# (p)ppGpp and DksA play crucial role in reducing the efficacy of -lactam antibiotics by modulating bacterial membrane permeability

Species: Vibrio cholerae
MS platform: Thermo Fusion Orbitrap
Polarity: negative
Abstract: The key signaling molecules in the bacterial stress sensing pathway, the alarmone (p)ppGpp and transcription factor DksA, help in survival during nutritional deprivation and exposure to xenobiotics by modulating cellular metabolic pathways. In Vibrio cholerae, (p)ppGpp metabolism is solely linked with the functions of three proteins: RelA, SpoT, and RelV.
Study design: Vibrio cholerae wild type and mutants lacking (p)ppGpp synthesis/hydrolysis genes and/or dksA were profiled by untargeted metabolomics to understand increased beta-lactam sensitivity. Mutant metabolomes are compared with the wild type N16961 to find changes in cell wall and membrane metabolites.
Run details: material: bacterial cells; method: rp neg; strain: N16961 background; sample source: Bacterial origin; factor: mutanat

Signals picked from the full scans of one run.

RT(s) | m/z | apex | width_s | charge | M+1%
753 | 136.932 | 3.9e3 | 11 | - | -
753 | 566.904 | 3.6e3 | 12 | - | -
753 | 476.875 | 3.6e3 | 34 | - | -
753 | 511.853 | 3.3e3 | 28 | - | -
755 | 96.960 | 2.8e4 | 19 | - | -
755 | 418.916 | 9.3e3 | 58 | - | -
755 | 211.918 | 8.1e3 | 89 | - | -
755 | 90.995 | 8.1e3 | 16 | - | -
755 | 486.903 | 7.2e3 | 35 | - | -
755 | 313.881 | 6.5e3 | 44 | - | -
757 | 136.863 | 9.7e3 | 14 | - | -
757 | 605.888 | 6.7e3 | 53 | - | -
757 | 91.235 | 6.4e3 | 21 | - | -
757 | 317.952 | 6.2e3 | 55 | - | -
757 | 396.921 | 3.2e3 | 12 | - | -
758 | 409.006 | 6.3e3 | 28 | - | -
758 | 135.031 | 4.6e3 | 75 | - | -
758 | 232.945 | 3.8e3 | 21 | - | -
760 | 134.047 | 2.6e4 | 46 | - | -
760 | 177.957 | 1.3e4 | 62 | - | -
760 | 202.961 | 5.3e3 | 51 | - | -
760 | 189.932 | 4.0e3 | 18 | - | -
760 | 152.925 | 3.8e3 | 16 | - | -
760 | 133.014 | 3.8e3 | 32 | - | -
760 | 73.029 | 2.9e3 | 19 | - | -
762 | 435.906 | 3.1e3 | 11 | - | -
764 | 387.877 | 4.1e3 | 30 | - | -
764 | 136.983 | 3.5e3 | 30 | - | -
764 | 165.940 | 3.4e3 | 14 | - | -
764 | 108.988 | 2.9e3 | 21 | - | -
765 | 96.960 | 3.7e4 | 11 | - | -
765 | 90.993 | 1.5e4 | 12 | - | -
765 | 254.906 | 3.5e3 | 18 | - | -
767 | 96.969 | 4.0e4 | 50 | - | -
767 | 306.924 | 3.8e3 | 45 | - | -
767 | 176.969 | 3.1e3 | 21 | - | -
767 | 127.002 | 3.0e3 | 21 | - | -
769 | 150.983 | 3.6e4 | 14 | - | -
769 | 270.971 | 1.2e4 | 55 | - | -
769 | 90.774 | 5.7e3 | 30 | - | -
769 | 138.860 | 3.2e3 | 16 | - | -
771 | 90.993 | 1.4e4 | 12 | - | -
771 | 91.235 | 7.9e3 | 30 | - | -
771 | 90.773 | 6.9e3 | 27 | - | -
771 | 143.108 | 3.3e3 | 28 | - | -
771 | 139.040 | 3.3e3 | 16 | - | -
773 | 242.976 | 1.0e4 | 41 | - | -
773 | 164.998 | 5.0e3 | 45 | - | -
773 | 200.063 | 4.7e3 | 28 | - | -
773 | 193.952 | 4.0e3 | 41 | - | -
773 | 188.933 | 3.6e3 | 35 | - | -
773 | 305.927 | 3.6e3 | 21 | - | -
773 | 146.988 | 3.0e3 | 36 | - | -
773 | 292.909 | 2.7e3 | 11 | - | -
773 | 289.934 | 2.6e3 | 14 | - | -
774 | 134.047 | 2.7e4 | 18 | - | -
774 | 192.993 | 2.2e4 | 52 | - | -
774 | 91.014 | 1.4e4 | 14 | - | -
774 | 232.945 | 4.8e3 | 19 | - | -
774 | 88.988 | 4.0e3 | 32 | - | -
774 | 366.902 | 3.9e3 | 11 | - | -
774 | 111.009 | 3.8e3 | 23 | - | -
774 | 307.896 | 3.6e3 | 35 | - | -
776 | 163.040 | 4.5e3 | 34 | - | -
776 | 315.934 | 3.5e3 | 41 | - | -
778 | 90.992 | 1.2e4 | 9 | - | -
778 | 94.995 | 3.8e3 | 16 | - | -
778 | 152.925 | 3.3e3 | 41 | - | -
778 | 146.046 | 3.0e3 | 9 | - | -
778 | 444.890 | 3.0e3 | 14 | - | -
780 | 408.887 | 5.4e3 | 48 | - | -
780 | 376.904 | 3.9e3 | 11 | - | -
780 | 475.837 | 3.9e3 | 37 | - | -
780 | 169.087 | 3.9e3 | 18 | - | -
780 | 299.931 | 3.1e3 | 12 | - | -
781 | 96.969 | 3.9e4 | 7 | - | -
781 | 320.953 | 5.9e3 | 50 | - | -
781 | 406.903 | 4.6e3 | 62 | - | -
781 | 507.876 | 3.9e3 | 53 | - | -
781 | 318.930 | 3.4e3 | 48 | - | -
781 | 155.071 | 3.4e3 | 25 | - | -
781 | 167.973 | 3.3e3 | 23 | - | -
783 | 91.015 | 1.1e4 | 14 | - | -
783 | 159.982 | 3.5e3 | 18 | - | -
785 | 525.128 | 5.2e3 | 14 | - | -
785 | 254.927 | 4.0e3 | 50 | - | -
785 | 269.212 | 3.8e3 | 9 | - | -
785 | 199.850 | 3.3e3 | 28 | - | -
785 | 191.020 | 3.1e3 | 16 | - | -
785 | 176.962 | 2.8e3 | 18 | - | -
787 | 209.949 | 1.1e4 | 16 | - | -
787 | 314.914 | 5.1e3 | 55 | - | -
787 | 141.056 | 3.5e3 | 14 | - | -
787 | 137.899 | 3.0e3 | 14 | - | -
787 | 164.035 | 2.8e3 | 20 | - | -
788 | 90.995 | 7.1e3 | 11 | - | -
788 | 114.990 | 6.8e3 | 36 | - | -
788 | 482.900 | 3.6e3 | 12 | - | -
788 | 90.953 | 3.2e3 | 12 | - | -
788 | 209.004 | 2.8e3 | 14 | - | -
